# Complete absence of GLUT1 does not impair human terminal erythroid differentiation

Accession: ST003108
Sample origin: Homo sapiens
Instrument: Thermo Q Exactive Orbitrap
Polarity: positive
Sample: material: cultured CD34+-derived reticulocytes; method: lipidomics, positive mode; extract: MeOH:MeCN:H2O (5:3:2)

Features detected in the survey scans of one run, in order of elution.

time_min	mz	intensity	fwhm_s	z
1.81	459.307	4.4e4	17	-
1.81	199.076	2.6e4	10	-
1.83	578.345	1.9e5	5	-
1.83	297.083	1.9e5	7	-
1.83	666.398	1.5e5	4	-
1.83	445.120	1.2e5	4	-
1.83	508.304	1.1e5	7	-
1.83	706.465	1.0e5	7	-
1.83	336.326	7.3e4	7	-
1.83	231.039	2.2e4	8	-
1.85	583.377	1.1e5	7	2
1.85	408.287	1.0e5	16	1
1.85	704.448	6.1e4	7	-
1.85	1165.746	5.7e4	5	-
1.87	421.271	1.5e5	9	-
1.87	548.371	1.4e5	7	-
1.87	731.485	1.4e5	4	1
1.87	410.374	9.6e4	4	-
1.87	716.552	6.5e4	4	-
1.87	352.321	6.0e4	7	-
1.87	402.373	4.5e4	5	-
1.87	648.423	3.8e4	7	-
1.87	507.286	2.1e4	8	-
1.89	680.449	1.9e5	8	-
1.89	491.293	1.3e5	8	-
1.89	672.526	8.4e4	7	-
1.89	498.438	4.9e4	5	-
1.89	185.117	2.6e4	77	-
1.91	628.499	1.2e5	7	-
1.91	662.439	9.7e4	9	1
1.91	606.413	9.6e4	7	-
1.91	536.371	8.9e4	7	-
1.91	506.325	7.6e4	5	-
1.91	730.465	5.9e4	6	-
1.91	461.359	4.4e4	9	-
1.91	171.138	3.9e4	60	-
1.94	496.377	1.9e5	5	-
1.94	584.473	1.8e5	7	1
1.94	634.445	1.4e5	9	-
1.94	420.332	9.7e4	12	-
1.94	634.407	9.7e4	12	1
1.94	564.366	9.3e4	6	-
1.94	255.232	6.4e4	150	-
1.94	350.327	4.2e4	10	-
1.94	618.376	3.5e4	9	-
1.94	297.279	2.8e4	17	-
1.94	251.185	2.5e4	42	-
1.96	540.447	2.0e5	8	1
1.96	399.326	1.5e5	6	-
1.96	417.336	1.1e5	9	-
1.96	820.567	6.0e4	22	-
1.98	566.381	2.2e5	5	-
1.98	312.362	1.7e5	5	-
1.98	677.458	6.3e4	9	-
1.98	864.558	4.6e4	10	-
1.98	228.160	2.8e4	103	-
2.00	359.342	2.1e5	4	-
2.00	631.331	1.9e5	5	-
2.00	439.342	1.3e5	5	-
2.00	794.554	1.1e5	10	1
2.00	295.227	8.2e4	5	-
2.00	353.341	7.8e4	8	-
2.00	636.459	5.1e4	10	-
2.00	263.159	4.4e4	61	-
2.00	590.383	3.9e4	5	-
2.00	676.418	3.8e4	8	-
2.00	294.178	3.8e4	116	-
2.00	1116.243	3.4e4	107	-
2.00	225.160	3.2e4	104	-
2.00	200.096	3.1e4	83	-
2.00	237.221	3.0e4	39	-
2.00	283.175	3.0e4	39	-
2.00	139.075	2.8e4	39	-
2.02	452.313	1.7e5	5	-
2.02	690.469	1.6e5	5	1
2.02	848.564	1.5e5	8	1
2.02	636.423	1.1e5	5	-
2.02	501.333	9.7e4	9	2
2.02	804.537	6.4e4	18	1
2.02	720.478	5.7e4	6	-
2.02	878.539	3.7e4	6	-
2.02	155.107	2.9e4	133	-
2.02	493.363	2.9e4	10	-
2.02	1177.210	2.7e4	14	-
2.02	822.547	2.6e4	8	-
2.02	985.235	2.4e4	22	-
2.02	136.062	2.4e4	14	-
2.04	219.174	1.4e5	5	-
2.04	408.369	1.3e5	6	-
2.04	714.476	8.1e4	6	-
2.04	391.341	7.9e4	6	-
2.04	319.300	6.4e4	5	-
2.04	341.175	5.9e4	10	-
2.04	846.549	5.6e4	18	1
2.04	829.542	3.8e4	16	-
2.04	980.278	3.4e4	126	1
2.04	199.181	3.1e4	42	-
2.04	197.022	3.0e4	98	-
2.04	220.028	2.9e4	97	-
2.04	213.185	2.8e4	111	-
2.04	193.122	2.6e4	39	-
2.06	376.319	8.8e4	7	-
2.06	734.496	7.4e4	6	-
2.06	508.340	6.4e4	7	-
2.06	212.201	4.8e4	5	-
2.06	688.455	3.7e4	8	-
2.06	700.454	3.1e4	9	-
2.09	900.595	1.0e5	14	-
2.09	385.379	6.3e4	5	-
2.09	355.070	6.3e4	17	-
2.09	606.413	4.8e4	12	-
2.09	249.205	3.9e4	57	-
2.09	258.064	3.4e4	11	-
2.09	158.012	2.7e4	16	-
2.11	608.429	2.2e5	4	-
2.11	282.279	1.8e5	7	-
2.11	313.274	1.3e5	12	-
2.11	353.267	9.2e4	5	-
2.11	331.284	7.0e4	5	-
2.11	918.606	4.0e4	17	-
2.11	864.595	3.5e4	10	-
2.13	636.424	1.8e5	5	-
2.13	349.238	5.1e4	11	-
2.13	862.544	3.5e4	5	-
2.13	185.082	2.7e4	21	-
2.13	1118.243	2.3e4	13	-
2.13	360.209	2.1e4	8	-
2.15	717.554	1.3e5	5	-
2.15	703.539	1.1e5	5	-
2.15	580.397	8.1e4	7	-
2.15	747.535	3.9e4	5	-
2.15	185.117	2.6e4	20	-
2.15	355.288	2.3e4	9	-
2.17	592.398	1.6e5	8	1
2.17	715.538	1.2e5	7	1
2.17	539.478	4.4e4	5	-
2.17	265.253	3.4e4	12	-
2.17	203.184	2.3e4	9	-
2.20	399.326	1.4e5	10	1
2.20	892.591	1.1e5	11	1
2.20	874.581	1.0e5	20	1
2.20	776.543	1.0e5	12	1
2.20	445.120	9.6e4	7	-
2.20	920.621	6.3e4	11	1
2.20	890.574	3.6e4	22	-
2.20	372.347	2.4e4	5	-
2.20	158.049	2.2e4	12	-
2.22	706.501	1.7e5	5	-
2.22	772.517	1.7e5	4	-
2.22	786.528	9.5e4	10	1
2.22	704.486	7.6e4	7	-
2.22	459.268	6.6e4	14	-
2.22	902.611	6.2e4	16	1
2.22	872.565	5.6e4	16	1
2.22	854.552	3.5e4	14	-
2.22	233.054	3.3e4	13	-
2.24	270.279	2.0e5	5	-
2.24	627.462	8.8e4	4	-
2.24	718.502	7.6e4	7	1
2.24	385.234	4.8e4	10	-
2.24	818.553	4.8e4	22	-
2.24	421.306	4.2e4	5	-
2.24	844.569	3.8e4	13	-
2.24	325.310	2.7e4	10	-
2.24	898.581	2.5e4	5	-
2.24	175.985	2.4e4	20	-
2.26	444.380	1.6e5	7	-
2.26	620.429	1.2e5	7	-
2.26	578.417	1.0e5	7	1
2.26	340.394	9.9e4	7	-
2.26	146.118	2.5e4	18	-
2.28	463.378	1.4e5	7	-
2.28	413.341	1.4e5	5	-
2.28	298.311	1.3e5	4	-
2.28	856.570	1.3e5	23	-
2.28	314.342	8.7e4	7	-
2.28	395.389	8.3e4	5	-
2.28	429.089	6.8e4	5	-
2.28	904.626	6.2e4	16	-
2.28	228.196	6.1e4	7	-
2.28	861.534	3.8e4	12	-
2.28	177.044	3.0e4	21	-
2.28	283.175	2.4e4	8	-
2.28	478.281	2.3e4	13	-
2.31	863.619	8.8e4	10	1
2.31	844.534	6.6e4	17	-
2.31	744.517	6.3e4	14	-
2.33	848.610	1.4e5	5	-
2.33	774.527	7.6e4	14	1
2.33	298.347	7.0e4	15	-
2.33	748.512	4.8e4	7	-
2.33	850.617	4.5e4	5	-
2.33	413.394	2.7e4	8	-
2.35	688.454	2.0e5	4	-
2.35	310.310	1.4e5	7	-
2.35	846.590	1.2e5	7	1
2.35	399.178	9.4e4	19	-
2.35	567.343	8.8e4	7	-
2.35	483.272	8.7e4	12	-
2.35	423.214	8.5e4	5	-
